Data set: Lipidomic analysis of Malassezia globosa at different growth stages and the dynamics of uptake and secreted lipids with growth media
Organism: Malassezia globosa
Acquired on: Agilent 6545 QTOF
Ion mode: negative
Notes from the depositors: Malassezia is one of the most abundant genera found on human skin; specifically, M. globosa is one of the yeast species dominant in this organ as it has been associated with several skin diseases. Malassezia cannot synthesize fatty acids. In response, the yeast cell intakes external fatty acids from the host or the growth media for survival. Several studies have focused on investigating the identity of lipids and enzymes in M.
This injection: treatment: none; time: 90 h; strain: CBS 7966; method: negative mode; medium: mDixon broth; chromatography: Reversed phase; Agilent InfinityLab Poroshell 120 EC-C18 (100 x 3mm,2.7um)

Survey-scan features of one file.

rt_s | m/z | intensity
1487 | 173.061 | 2.2e3
1487 | 130.996 | 1.3e4
1491 | 745.612 | 6.5e3
1491 | 191.016 | 2.0e3
1491 | 147.009 | 2.4e3
1491 | 319.100 | 2.4e3
1494 | 128.001 | 2.0e3
1495 | 104.997 | 2.6e3
1497 | 103.002 | 2.5e3
1499 | 277.055 | 3.8e3
1506 | 276.058 | 2.5e3
1512 | 105.017 | 4.3e3
1520 | 204.056 | 3.6e3
1521 | 205.053 | 1.1e4
1522 | 1033.988 | 1.2e5
1527 | 1035.992 | 5.1e3
1553 | 248.961 | 3.0e3
1574 | 134.865 | 2.9e3
1576 | 443.351 | 2.5e3
1579 | 103.002 | 2.0e3
1581 | 112.986 | 1.3e4
1592 | 316.948 | 2.2e3
1592 | 115.002 | 2.0e3
1594 | 132.867 | 2.3e3
1606 | 445.318 | 2.9e3
1607 | 104.997 | 2.5e3
1609 | 458.318 | 2.5e3
1610 | 293.179 | 3.1e3
1610 | 501.363 | 2.0e3
1610 | 459.315 | 4.8e3
1610 | 415.318 | 2.4e3
1610 | 487.364 | 2.4e3
1613 | 415.313 | 2.9e3
1614 | 311.170 | 2.7e3
1614 | 447.315 | 2.4e3
1615 | 339.201 | 2.1e3
1616 | 485.317 | 4.8e3
1616 | 325.185 | 3.2e3
1617 | 755.625 | 3.1e3
1618 | 415.322 | 2.3e3
1619 | 143.901 | 2.6e3
1619 | 487.311 | 7.1e4
1620 | 486.313 | 3.4e4
1621 | 132.923 | 5.4e3
1622 | 429.304 | 2.3e3
1622 | 489.315 | 7.0e3
1622 | 115.921 | 6.1e3
1622 | 531.318 | 3.1e3
1623 | 417.323 | 3.7e3
1623 | 116.928 | 2.9e3
1626 | 460.314 | 5.5e3
1627 | 461.311 | 1.0e4
1627 | 514.326 | 4.7e3
1629 | 515.323 | 7.0e3
1630 | 516.324 | 3.7e3
1632 | 174.007 | 2.5e3
1632 | 104.997 | 6.0e3
1633 | 103.002 | 2.8e3
1633 | 187.003 | 2.0e3
1636 | 130.017 | 5.1e3
1636 | 157.015 | 2.8e3
1636 | 114.936 | 2.5e3
1637 | 161.004 | 3.1e3
1639 | 133.009 | 6.0e3
1639 | 147.009 | 2.2e3
1639 | 104.001 | 3.6e3
1639 | 204.017 | 3.6e3
1641 | 159.009 | 9.1e3
1641 | 202.019 | 3.1e3
1642 | 131.014 | 6.9e3
1642 | 175.003 | 2.5e3
1642 | 158.012 | 6.7e3
1642 | 177.017 | 2.4e3
1644 | 205.014 | 4.2e3
1644 | 160.008 | 2.2e3
1644 | 203.016 | 3.5e3
1647 | 221.024 | 2.1e3
1648 | 176.020 | 2.4e3
1652 | 220.027 | 2.0e3
1654 | 132.013 | 4.8e3
1654 | 149.004 | 3.1e3
1662 | 966.001 | 1.0e5
1662 | 125.900 | 4.3e3
1677 | 178.017 | 2.0e3
1678 | 223.798 | 2.5e3
1714 | 179.013 | 2.6e3
1718 | 153.016 | 2.3e3
1718 | 168.836 | 2.0e3
1722 | 134.008 | 3.0e3
1728 | 172.830 | 2.1e3
1735 | 135.005 | 3.7e3
1735 | 1033.988 | 7.3e4
1735 | 967.004 | 1.9e4
1791 | 130.017 | 2.0e3
1810 | 968.005 | 4.3e3
1815 | 178.016 | 2.0e3
1837 | 1033.988 | 8.4e4
1851 | 158.012 | 2.3e3
